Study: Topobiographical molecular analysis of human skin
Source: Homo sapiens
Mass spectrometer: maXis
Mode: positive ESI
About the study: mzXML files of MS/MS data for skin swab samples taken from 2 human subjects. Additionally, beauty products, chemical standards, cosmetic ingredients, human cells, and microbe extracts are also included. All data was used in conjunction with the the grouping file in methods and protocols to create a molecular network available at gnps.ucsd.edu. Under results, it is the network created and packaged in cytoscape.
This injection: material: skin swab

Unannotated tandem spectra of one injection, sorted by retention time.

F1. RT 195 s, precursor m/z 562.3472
133.0845 = 16 / 261.1276 = 14 / 393.2094 = 12 / 437.2364 = 12 / 545.3135 = 21 / 545.8161 = 15 / 553.8272 = 100 / 554.3291 = 56 / 554.8276 = 20 / 555.3418 = 13 / 556.3049 = 91 / 556.8081 = 55 / 557.3099 = 18 / 562.3420 = 73

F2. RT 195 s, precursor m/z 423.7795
133.0845 = 23 / 149.0577 = 15 / 177.1099 = 20 / 211.0946 = 15 / 221.1353 = 13 / 232.1256 = 9 / 254.1424 = 8 / 406.2454 = 47 / 406.7501 = 18 / 414.7601 = 100 / 415.2604 = 38 / 417.2393 = 70 / 417.7399 = 30 / 423.7734 = 13

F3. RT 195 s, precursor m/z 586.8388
133.0845 = 33 / 177.1105 = 14 / 181.0464 = 14 / 197.0871 = 13 / 239.1453 = 22 / 283.1708 = 15 / 287.1486 = 15 / 575.8440 = 45 / 576.3438 = 37 / 578.3189 = 44 / 578.8207 = 19 / 584.3553 = 58 / 584.8561 = 47 / 586.8326 = 100

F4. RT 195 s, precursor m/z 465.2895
133.0846 = 16 / 177.1105 = 4 / 437.2361 = 5 / 448.2575 = 30 / 448.7582 = 12 / 456.7709 = 100 / 457.2722 = 44 / 457.7744 = 15 / 458.2735 = 4 / 459.2491 = 84 / 459.7502 = 29 / 460.2499 = 5 / 465.2843 = 65

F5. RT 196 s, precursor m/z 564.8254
133.0862 = 32 / 393.2100 = 18 / 437.2349 = 14 / 545.3174 = 26 / 545.8202 = 26 / 553.8298 = 54 / 554.3313 = 43 / 554.8318 = 22 / 556.3054 = 70 / 556.8059 = 50 / 557.3079 = 17 / 562.3420 = 36 / 562.8427 = 36 / 564.8197 = 100

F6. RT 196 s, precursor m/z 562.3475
133.0838 = 13 / 305.1562 = 10 / 349.1796 = 10 / 393.2050 = 14 / 461.2307 = 7 / 545.3123 = 12 / 545.8176 = 14 / 553.8285 = 60 / 554.3271 = 49 / 554.8320 = 17 / 556.3066 = 65 / 556.8087 = 30 / 557.3062 = 11 / 562.3430 = 100

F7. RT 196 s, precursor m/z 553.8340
113.0599 = 8 / 133.0851 = 22 / 177.1104 = 11 / 195.1214 = 9 / 283.1727 = 11 / 331.1833 = 8 / 481.2598 = 13 / 545.3178 = 54 / 545.8185 = 28 / 546.3212 = 18 / 551.2902 = 10 / 551.7891 = 8 / 552.3187 = 9 / 553.8280 = 100

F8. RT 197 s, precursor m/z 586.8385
133.0848 = 18 / 393.2077 = 11 / 437.2339 = 12 / 567.3253 = 11 / 567.8300 = 8 / 575.8412 = 40 / 576.3444 = 32 / 576.8442 = 15 / 578.3188 = 47 / 578.8226 = 43 / 579.3257 = 9 / 584.3560 = 42 / 584.8565 = 25 / 586.8314 = 100

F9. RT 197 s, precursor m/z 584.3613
133.0851 = 19 / 243.1205 = 9 / 349.1803 = 10 / 393.2103 = 11 / 437.2325 = 14 / 567.3273 = 14 / 568.3324 = 10 / 575.8428 = 85 / 576.3439 = 60 / 576.8451 = 14 / 578.3190 = 93 / 578.8213 = 41 / 579.3251 = 19 / 584.3554 = 100

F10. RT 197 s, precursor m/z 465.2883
133.0882 = 14 / 177.1088 = 13 / 230.1089 = 9 / 347.1683 = 9 / 436.2209 = 8 / 436.7706 = 10 / 448.2550 = 20 / 456.7712 = 100 / 457.2702 = 37 / 457.7725 = 30 / 459.2484 = 93 / 459.7475 = 45 / 460.2498 = 9 / 465.2840 = 67

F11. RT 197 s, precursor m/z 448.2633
133.0841 = 33 / 177.1104 = 20 / 428.2600 = 18 / 428.7625 = 13 / 436.7717 = 47 / 437.2736 = 34 / 437.7744 = 16 / 439.2511 = 100 / 439.7527 = 55 / 440.2516 = 25 / 445.2863 = 19 / 445.7878 = 20 / 446.2879 = 16 / 448.2635 = 79

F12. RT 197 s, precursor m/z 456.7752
133.0848 = 23 / 177.1102 = 26 / 266.1668 = 13 / 283.1677 = 11 / 295.1377 = 11 / 337.7024 = 13 / 340.1852 = 12 / 435.2138 = 17 / 447.2377 = 28 / 448.2588 = 56 / 448.7556 = 29 / 449.2542 = 13 / 455.2159 = 34 / 456.7709 = 100

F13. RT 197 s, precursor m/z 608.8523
133.0839 = 34 / 305.1582 = 19 / 327.2030 = 20 / 331.1736 = 23 / 437.2353 = 23 / 597.8555 = 71 / 598.3513 = 23 / 598.8608 = 27 / 599.3596 = 17 / 600.3300 = 64 / 600.8339 = 32 / 601.3265 = 33 / 606.3691 = 100 / 606.8685 = 80

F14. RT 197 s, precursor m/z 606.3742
133.0840 = 27 / 177.1098 = 15 / 195.1216 = 13 / 199.0907 = 12 / 305.1558 = 15 / 349.1833 = 23 / 393.2114 = 14 / 589.8303 = 14 / 597.8550 = 71 / 598.3564 = 51 / 598.8547 = 13 / 600.3342 = 96 / 600.8348 = 39 / 606.3679 = 100

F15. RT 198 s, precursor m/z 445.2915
133.0847 = 28 / 177.1125 = 24 / 232.1248 = 9 / 425.2267 = 10 / 428.2622 = 44 / 428.7660 = 17 / 436.7739 = 91 / 437.2740 = 56 / 437.7777 = 15 / 438.2794 = 9 / 439.2515 = 100 / 439.7555 = 36 / 440.2540 = 9 / 445.2868 = 57

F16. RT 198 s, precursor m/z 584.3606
133.0849 = 11 / 177.1102 = 12 / 261.1286 = 12 / 349.1826 = 12 / 393.2098 = 12 / 437.2365 = 16 / 567.3220 = 18 / 575.8409 = 60 / 576.3464 = 31 / 576.8474 = 16 / 578.3192 = 67 / 578.8215 = 26 / 579.3217 = 13 / 584.3566 = 100

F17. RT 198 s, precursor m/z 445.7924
133.0837 = 23 / 177.1128 = 15 / 210.1163 = 18 / 426.2492 = 13 / 428.2621 = 29 / 436.7707 = 91 / 437.2357 = 20 / 437.2728 = 62 / 437.7265 = 16 / 437.7749 = 17 / 439.2501 = 100 / 439.7523 = 36 / 440.2538 = 20 / 445.7862 = 20

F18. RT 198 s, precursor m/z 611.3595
133.0840 = 20 / 177.1123 = 11 / 261.1259 = 8 / 305.1536 = 11 / 393.2114 = 12 / 437.2336 = 11 / 567.3378 = 8 / 600.3330 = 57 / 600.8355 = 45 / 601.3393 = 14 / 608.3184 = 27 / 608.8447 = 100 / 609.3467 = 65 / 609.8528 = 29

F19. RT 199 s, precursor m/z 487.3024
111.0431 = 8 / 133.0841 = 14 / 177.1111 = 6 / 470.2702 = 17 / 470.7738 = 10 / 478.7846 = 90 / 479.2415 = 6 / 479.2857 = 35 / 479.7888 = 19 / 480.2887 = 7 / 481.2613 = 62 / 481.7619 = 33 / 482.2610 = 12 / 487.2974 = 100

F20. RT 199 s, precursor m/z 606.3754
133.0859 = 10 / 217.1031 = 7 / 305.1585 = 10 / 349.1832 = 9 / 393.2081 = 13 / 437.2371 = 11 / 589.3430 = 8 / 597.8564 = 55 / 598.3572 = 31 / 598.8569 = 15 / 600.3320 = 51 / 600.8372 = 21 / 601.3396 = 14 / 606.3692 = 100

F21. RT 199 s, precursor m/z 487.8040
133.0845 = 12 / 307.1755 = 10 / 349.1800 = 10 / 359.7095 = 13 / 470.2744 = 28 / 470.7734 = 14 / 471.2789 = 17 / 478.7855 = 100 / 479.2839 = 43 / 479.7874 = 11 / 481.2607 = 100 / 481.7656 = 38 / 482.2645 = 18 / 487.7996 = 40

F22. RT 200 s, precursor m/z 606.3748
133.0852 = 18 / 177.1120 = 11 / 305.1551 = 10 / 349.1826 = 18 / 393.2077 = 18 / 437.2314 = 17 / 589.3477 = 13 / 597.8548 = 78 / 598.3572 = 40 / 598.8605 = 14 / 600.3325 = 45 / 600.8356 = 28 / 601.3358 = 11 / 606.3694 = 100

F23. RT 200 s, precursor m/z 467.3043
133.0844 = 21 / 177.1105 = 22 / 320.1809 = 9 / 450.2731 = 27 / 451.2777 = 11 / 457.2766 = 10 / 458.7868 = 100 / 459.2872 = 39 / 459.7918 = 17 / 461.2643 = 81 / 461.7662 = 19 / 462.2668 = 11 / 465.2848 = 11 / 467.2989 = 88

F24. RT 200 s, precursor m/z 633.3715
109.0646 = 7 / 133.0843 = 16 / 177.1104 = 11 / 393.2083 = 10 / 437.2319 = 11 / 481.2613 = 9 / 525.2875 = 8 / 622.3469 = 55 / 622.8470 = 16 / 623.3482 = 14 / 630.3270 = 28 / 630.8588 = 100 / 631.3599 = 79 / 631.8613 = 41

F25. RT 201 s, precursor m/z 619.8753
111.0428 = 3 / 133.0843 = 9 / 177.1110 = 5 / 199.0952 = 4 / 243.1204 = 3 / 305.1543 = 3 / 393.2073 = 3 / 437.2313 = 3 / 481.2611 = 3 / 525.2899 = 3 / 611.3559 = 12 / 611.8553 = 13 / 612.3656 = 5 / 619.8694 = 100

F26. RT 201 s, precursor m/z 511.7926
133.0846 = 11 / 177.1146 = 4 / 437.2345 = 8 / 481.2605 = 4 / 492.2836 = 6 / 500.7957 = 38 / 501.3003 = 19 / 501.8007 = 10 / 503.2741 = 40 / 503.7762 = 22 / 504.2787 = 5 / 509.3087 = 47 / 509.8135 = 22 / 511.7871 = 100

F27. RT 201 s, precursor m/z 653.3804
133.0854 = 45 / 437.2373 = 17 / 438.2408 = 17 / 481.2608 = 18 / 641.8798 = 30 / 642.3855 = 33 / 642.8865 = 16 / 644.3582 = 26 / 644.8621 = 24 / 645.3604 = 16 / 650.3945 = 89 / 650.8963 = 63 / 651.3968 = 26 / 653.3740 = 100

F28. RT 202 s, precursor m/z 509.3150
129.0542 = 10 / 133.0844 = 15 / 177.1105 = 10 / 261.1374 = 11 / 391.1992 = 9 / 393.2079 = 11 / 479.2497 = 10 / 492.2822 = 12 / 500.7975 = 66 / 501.2986 = 60 / 501.8035 = 9 / 503.2754 = 64 / 503.7812 = 38 / 509.3091 = 100

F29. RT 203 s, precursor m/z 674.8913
111.0426 = 6 / 133.0851 = 14 / 177.1115 = 6 / 305.1583 = 7 / 393.2072 = 6 / 437.2351 = 7 / 481.2616 = 7 / 663.8942 = 18 / 664.3959 = 11 / 666.3697 = 15 / 666.8755 = 9 / 672.4100 = 38 / 672.9096 = 38 / 674.8851 = 100

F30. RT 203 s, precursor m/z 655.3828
133.0846 = 23 / 305.1559 = 9 / 349.1834 = 7 / 393.2089 = 6 / 437.2336 = 7 / 644.3577 = 31 / 644.8624 = 22 / 645.3616 = 9 / 651.3920 = 6 / 651.8951 = 6 / 652.3408 = 35 / 652.8694 = 100 / 653.3740 = 78 / 653.8729 = 34

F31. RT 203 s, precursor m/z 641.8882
111.0424 = 3 / 133.0848 = 15 / 177.1111 = 7 / 199.0943 = 3 / 217.1060 = 3 / 261.1306 = 3 / 287.1471 = 3 / 333.0914 = 4 / 437.2336 = 3 / 481.2588 = 4 / 633.3698 = 16 / 633.8709 = 7 / 634.3687 = 4 / 641.8826 = 100

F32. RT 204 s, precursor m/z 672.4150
133.0846 = 18 / 155.0664 = 12 / 177.1118 = 15 / 221.1360 = 10 / 305.1529 = 15 / 393.2109 = 13 / 437.2284 = 16 / 481.2643 = 11 / 641.8826 = 12 / 663.8954 = 37 / 664.3950 = 21 / 664.8915 = 22 / 666.3716 = 15 / 672.4084 = 100

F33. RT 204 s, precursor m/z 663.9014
133.0855 = 17 / 261.1251 = 7 / 305.1531 = 6 / 349.1797 = 9 / 375.1900 = 6 / 641.8930 = 7 / 655.3845 = 9 / 656.3795 = 6 / 660.3244 = 9 / 660.8344 = 11 / 661.3418 = 9 / 661.8330 = 14 / 662.3463 = 6 / 663.8952 = 100

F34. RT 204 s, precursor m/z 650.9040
133.0854 = 32 / 177.1098 = 19 / 305.1551 = 18 / 349.1809 = 14 / 393.2090 = 20 / 437.2356 = 29 / 481.2618 = 22 / 525.2872 = 14 / 641.8837 = 54 / 642.3828 = 37 / 642.8879 = 26 / 644.3599 = 31 / 644.8603 = 22 / 650.8984 = 100

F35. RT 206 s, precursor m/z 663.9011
113.0577 = 3 / 133.0842 = 15 / 177.1107 = 8 / 243.1217 = 3 / 261.1301 = 3 / 305.1541 = 3 / 349.1807 = 3 / 393.2083 = 4 / 437.2315 = 4 / 481.2624 = 5 / 655.3806 = 9 / 655.8848 = 7 / 656.3869 = 5 / 663.8963 = 100

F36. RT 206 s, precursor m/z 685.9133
133.0843 = 28 / 331.1698 = 9 / 349.1874 = 9 / 393.2108 = 10 / 399.0998 = 8 / 481.2597 = 9 / 677.8933 = 10 / 678.8959 = 11 / 682.3463 = 8 / 682.8594 = 11 / 683.3666 = 17 / 683.8768 = 13 / 684.3727 = 11 / 685.9075 = 100

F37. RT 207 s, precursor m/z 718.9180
133.0850 = 23 / 177.1131 = 7 / 305.1576 = 5 / 349.1797 = 7 / 437.2348 = 11 / 481.2618 = 9 / 525.2859 = 11 / 707.9189 = 15 / 708.4222 = 7 / 710.3953 = 15 / 710.9011 = 6 / 716.4341 = 91 / 716.9350 = 55 / 718.9095 = 100

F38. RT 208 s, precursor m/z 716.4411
133.0846 = 34 / 243.1199 = 11 / 261.1314 = 11 / 393.2067 = 13 / 437.2364 = 10 / 481.2672 = 11 / 525.2908 = 11 / 569.3141 = 9 / 707.9186 = 17 / 708.4224 = 10 / 708.9222 = 9 / 710.4049 = 17 / 710.8969 = 10 / 716.4324 = 100

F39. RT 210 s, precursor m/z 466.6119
133.0851 = 100 / 177.1107 = 80 / 195.1224 = 18 / 221.1348 = 21 / 239.1468 = 26 / 265.1630 = 14 / 283.1734 = 30 / 287.1441 = 16 / 313.8489 = 19 / 327.2012 = 28 / 371.2244 = 43 / 415.2538 = 34 / 416.2564 = 16 / 459.2726 = 30

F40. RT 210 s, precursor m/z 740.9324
133.0852 = 45 / 177.1121 = 11 / 283.1750 = 7 / 327.2025 = 6 / 437.2397 = 8 / 481.2586 = 13 / 525.2863 = 9 / 613.3373 = 7 / 729.9337 = 7 / 730.4384 = 10 / 732.4164 = 11 / 738.4503 = 58 / 738.9492 = 51 / 740.9257 = 100

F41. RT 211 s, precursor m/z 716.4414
133.0850 = 26 / 305.1554 = 7 / 349.1788 = 9 / 393.2082 = 11 / 437.2333 = 11 / 481.2605 = 14 / 525.2860 = 9 / 569.3115 = 7 / 707.9209 = 17 / 708.4218 = 13 / 708.9269 = 10 / 710.3982 = 12 / 710.9023 = 9 / 716.4361 = 100

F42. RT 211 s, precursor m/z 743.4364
133.0845 = 14 / 393.2094 = 7 / 437.2352 = 6 / 481.2617 = 9 / 525.2863 = 5 / 732.4094 = 10 / 732.9119 = 8 / 740.3972 = 13 / 740.9250 = 100 / 741.4261 = 64 / 741.9285 = 33

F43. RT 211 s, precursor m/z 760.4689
133.0858 = 27 / 155.0672 = 8 / 305.1512 = 6 / 331.1708 = 8 / 349.1886 = 10 / 393.2105 = 7 / 419.2232 = 8 / 437.2389 = 8 / 481.2581 = 16 / 525.2925 = 9 / 569.3160 = 8 / 751.9498 = 11 / 752.4453 = 6 / 760.4590 = 100

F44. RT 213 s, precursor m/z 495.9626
133.0849 = 72 / 177.1112 = 31 / 195.1205 = 14 / 221.1370 = 17 / 239.1486 = 22 / 265.1608 = 14 / 283.1740 = 27 / 327.1998 = 16 / 371.2227 = 17 / 415.2552 = 18 / 459.2790 = 20 / 486.9613 = 13 / 494.2752 = 13 / 495.9572 = 100

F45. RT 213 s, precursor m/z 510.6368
133.0853 = 72 / 177.1120 = 27 / 305.1545 = 25 / 349.1797 = 23 / 437.2391 = 33 / 481.2602 = 33 / 495.9505 = 42 / 496.2989 = 26 / 501.9677 = 63 / 503.2895 = 73 / 503.9515 = 34 / 507.9775 = 23 / 508.6071 = 53 / 508.9586 = 100

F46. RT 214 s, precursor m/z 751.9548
113.0592 = 3 / 133.0844 = 25 / 177.1105 = 7 / 221.1362 = 6 / 239.1478 = 3 / 243.1211 = 4 / 287.1493 = 3 / 349.1811 = 4 / 437.2363 = 4 / 481.2566 = 4 / 525.2887 = 4 / 613.3326 = 4 / 743.4405 = 7 / 751.9477 = 100

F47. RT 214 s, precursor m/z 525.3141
133.0850 = 68 / 177.1098 = 61 / 283.1769 = 26 / 393.2101 = 24 / 415.2490 = 24 / 481.2620 = 23 / 503.3044 = 25 / 516.3127 = 40 / 517.9594 = 68 / 518.2953 = 38 / 521.9854 = 42 / 522.3147 = 41 / 523.2817 = 38 / 523.6342 = 100

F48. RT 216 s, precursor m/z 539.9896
133.0841 = 100 / 177.1107 = 53 / 221.1375 = 37 / 239.1470 = 39 / 327.2002 = 35 / 415.2526 = 31 / 530.9821 = 51 / 531.3175 = 46 / 532.6353 = 34 / 532.9706 = 57 / 533.3065 = 39 / 536.6584 = 63 / 536.9949 = 58 / 538.3101 = 92

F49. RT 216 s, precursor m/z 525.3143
133.0844 = 100 / 177.1106 = 50 / 195.1213 = 19 / 221.1349 = 21 / 239.1454 = 22 / 283.1747 = 27 / 327.1993 = 20 / 371.2276 = 34 / 415.2509 = 31 / 459.2780 = 22 / 503.3066 = 22 / 517.9594 = 20 / 522.3167 = 23 / 523.6315 = 38

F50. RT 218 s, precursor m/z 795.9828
133.0845 = 33 / 134.0896 = 10 / 167.0714 = 8 / 177.1087 = 8 / 221.1370 = 8 / 283.1756 = 7 / 319.1685 = 8 / 371.2231 = 8 / 419.2208 = 9 / 481.2583 = 9 / 787.4539 = 9 / 793.4354 = 8 / 794.4329 = 9 / 795.9719 = 100

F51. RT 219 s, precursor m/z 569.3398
133.0847 = 55 / 177.1098 = 31 / 239.1467 = 30 / 371.2239 = 27 / 560.3342 = 28 / 560.6708 = 40 / 561.9885 = 63 / 562.3192 = 37 / 566.0128 = 53 / 566.3429 = 77 / 566.6793 = 39 / 567.3062 = 41 / 567.6595 = 90 / 569.3331 = 100

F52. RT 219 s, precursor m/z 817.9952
133.0848 = 28 / 177.1104 = 14 / 221.1531 = 10 / 283.1747 = 9 / 327.2034 = 8 / 349.1761 = 9 / 393.2056 = 7 / 435.2665 = 8 / 437.2401 = 14 / 481.2617 = 12 / 591.3005 = 8 / 613.3283 = 7 / 809.4701 = 11 / 817.9875 = 100

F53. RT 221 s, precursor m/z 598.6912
133.0845 = 100 / 177.1082 = 47 / 327.2025 = 28 / 397.2454 = 21 / 459.2698 = 33 / 481.2591 = 36 / 569.3201 = 26 / 591.3350 = 39 / 595.3644 = 44 / 595.6937 = 60 / 596.0339 = 51 / 596.6416 = 32 / 597.0123 = 77 / 598.6838 = 94

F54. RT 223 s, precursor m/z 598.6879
133.0854 = 21 / 177.1094 = 14 / 371.2188 = 10 / 481.2592 = 11 / 503.3090 = 12 / 569.3164 = 18 / 584.3533 = 10 / 590.0187 = 13 / 591.3347 = 10 / 595.3607 = 26 / 595.6890 = 10 / 596.0191 = 12 / 597.0131 = 12 / 598.6862 = 100

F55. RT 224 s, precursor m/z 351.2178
145.1049 = 5 / 173.0578 = 5 / 187.1320 = 6 / 195.1023 = 5 / 246.9392 = 6 / 247.0767 = 6 / 251.1592 = 5 / 274.1402 = 9 / 313.2152 = 6 / 342.0628 = 5 / 342.0959 = 5 / 349.1498 = 8 / 349.1922 = 27 / 351.2131 = 100

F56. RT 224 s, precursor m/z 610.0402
133.0850 = 100 / 151.0774 = 45 / 177.1140 = 98 / 287.1467 = 56 / 459.2754 = 54 / 525.2873 = 92 / 584.3451 = 45 / 605.0397 = 46 / 606.3423 = 77 / 606.6740 = 48 / 607.0156 = 45 / 607.0917 = 46 / 607.6711 = 44 / 610.0386 = 49

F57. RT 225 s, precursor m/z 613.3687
133.0841 = 36 / 177.1098 = 16 / 221.1339 = 15 / 239.1464 = 13 / 327.1983 = 19 / 437.2239 = 15 / 470.7714 = 13 / 581.0286 = 15 / 595.3055 = 14 / 605.3647 = 13 / 610.0370 = 18 / 611.6857 = 16 / 611.8665 = 13 / 613.3622 = 100

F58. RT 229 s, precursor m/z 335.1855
105.0287 = 4 / 120.0826 = 4 / 168.1110 = 5 / 178.1262 = 4 / 185.0758 = 4 / 187.1507 = 4 / 215.0575 = 4 / 219.0999 = 4 / 228.1465 = 4 / 244.1381 = 5 / 247.1282 = 4 / 251.1399 = 4 / 333.1647 = 6 / 335.1816 = 100

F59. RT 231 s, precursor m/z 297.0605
109.0758 = 29 / 158.9752 = 67 / 160.9705 = 32 / 176.0382 = 29 / 183.0717 = 20 / 200.9854 = 100 / 202.9833 = 25 / 203.1309 = 23 / 209.1110 = 27 / 222.1268 = 20 / 255.0083 = 46 / 257.0004 = 32 / 257.2471 = 59 / 277.1734 = 20

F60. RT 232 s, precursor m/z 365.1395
121.0366 = 9 / 128.1169 = 8 / 167.1046 = 8 / 174.1525 = 8 / 185.0867 = 9 / 189.1169 = 9 / 193.0745 = 11 / 223.0789 = 8 / 229.1567 = 8 / 237.0792 = 10 / 282.1907 = 9 / 363.1691 = 12 / 363.2094 = 8 / 365.1344 = 100
